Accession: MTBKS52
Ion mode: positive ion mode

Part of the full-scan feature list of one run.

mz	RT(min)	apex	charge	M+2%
102.094	17.15	2.9e1	-	-
146.985	17.15	2.8e1	-	-
518.434	17.15	2.5e1	-	-
530.791	17.15	2.2e1	-	-
602.510	17.16	6.8e1	-	-
182.187	17.16	3.6e1	-	-
523.473	17.16	2.5e1	-	-
772.656	17.16	2.3e1	-	-
591.510	17.17	7.2e1	-	-
685.146	17.17	3.7e1	-	-
712.608	17.17	3.5e1	-	-
304.958	17.17	3.5e1	-	-
658.565	17.17	7.3e1	-	-
677.619	17.17	4.3e1	-	-
859.523	17.17	3.3e1	-	-
754.670	17.17	3.1e1	-	-
544.429	17.17	2.9e1	-	-
562.487	17.18	8.3e1	-	-
554.519	17.18	7.8e1	-	-
579.516	17.18	6.9e1	-	-
686.588	17.18	6.7e1	-	-
581.533	17.18	6.0e1	-	-
600.497	17.18	5.1e1	-	-
561.476	17.18	2.8e1	-	-
186.150	17.18	1.8e1	-	-
543.510	17.18	1.8e1	-	-
638.591	17.19	8.2e1	-	-
633.562	17.19	7.3e1	-	-
510.457	17.19	5.6e1	-	-
603.516	17.19	5.3e1	-	-
736.636	17.19	3.9e1	-	-
701.617	17.19	3.7e1	-	-
714.635	17.19	3.3e1	-	-
647.573	17.20	7.0e1	-	-
710.626	17.20	6.3e1	-	-
522.463	17.20	5.6e1	-	-
443.295	17.20	5.1e1	-	-
229.132	17.20	3.5e1	-	-
559.462	17.20	3.3e1	-	-
521.440	17.20	2.9e1	-	-
414.248	17.20	1.7e1	-	-
630.538	17.21	7.6e1	-	-
642.548	17.21	6.5e1	-	-
623.564	17.21	6.3e1	-	-
575.487	17.21	5.0e1	-	-
546.455	17.21	4.2e1	-	-
569.537	17.21	3.7e1	-	-
541.513	17.21	3.6e1	-	-
496.448	17.21	3.0e1	-	-
761.663	17.21	2.6e1	-	-
533.431	17.21	2.4e1	-	-
786.670	17.21	2.2e1	-	-
158.965	17.22	7.3e1	-	-
631.533	17.22	6.5e1	-	-
700.605	17.22	5.8e1	-	-
579.511	17.22	5.8e1	-	-
615.506	17.22	5.5e1	-	-
617.526	17.22	5.1e1	-	-
589.489	17.22	4.9e1	-	-
469.888	17.22	4.3e1	-	-
683.567	17.22	4.1e1	-	-
146.979	17.22	2.9e1	-	-
511.453	17.22	2.8e1	-	-
571.545	17.22	1.8e1	-	-
770.564	17.22	1.6e1	-	-
674.591	17.23	8.1e1	-	-
442.270	17.23	6.4e1	-	-
661.572	17.23	6.2e1	-	-
614.511	17.23	6.2e1	-	-
718.646	17.23	6.1e1	-	-
700.596	17.23	5.9e1	-	-
716.631	17.23	5.7e1	-	-
656.556	17.23	5.4e1	-	-
430.889	17.23	5.4e1	-	-
730.625	17.23	5.3e1	-	-
654.552	17.23	4.9e1	-	-
229.137	17.23	3.1e1	-	-
590.515	17.23	8.4e1	-	-
616.532	17.23	7.2e1	-	-
682.591	17.23	6.1e1	-	-
720.641	17.23	5.4e1	-	-
670.560	17.23	5.2e1	-	-
525.473	17.23	3.6e1	-	-
769.651	17.23	2.2e1	-	-
727.625	17.23	2.0e1	-	-
486.464	17.23	2.0e1	-	-
757.658	17.23	1.8e1	-	-
800.711	17.23	1.5e1	-	-
637.592	17.24	8.5e1	-	-
704.631	17.24	6.0e1	-	-
524.480	17.24	6.0e1	-	-
689.592	17.24	4.5e1	-	-
304.964	17.24	3.0e1	-	-
507.430	17.24	2.3e1	-	-
500.473	17.24	2.0e1	-	-
607.544	17.25	8.4e1	-	-
629.511	17.25	4.6e1	-	-
549.480	17.25	4.4e1	-	-
129.988	17.25	4.4e1	-	-
587.474	17.25	3.7e1	-	-
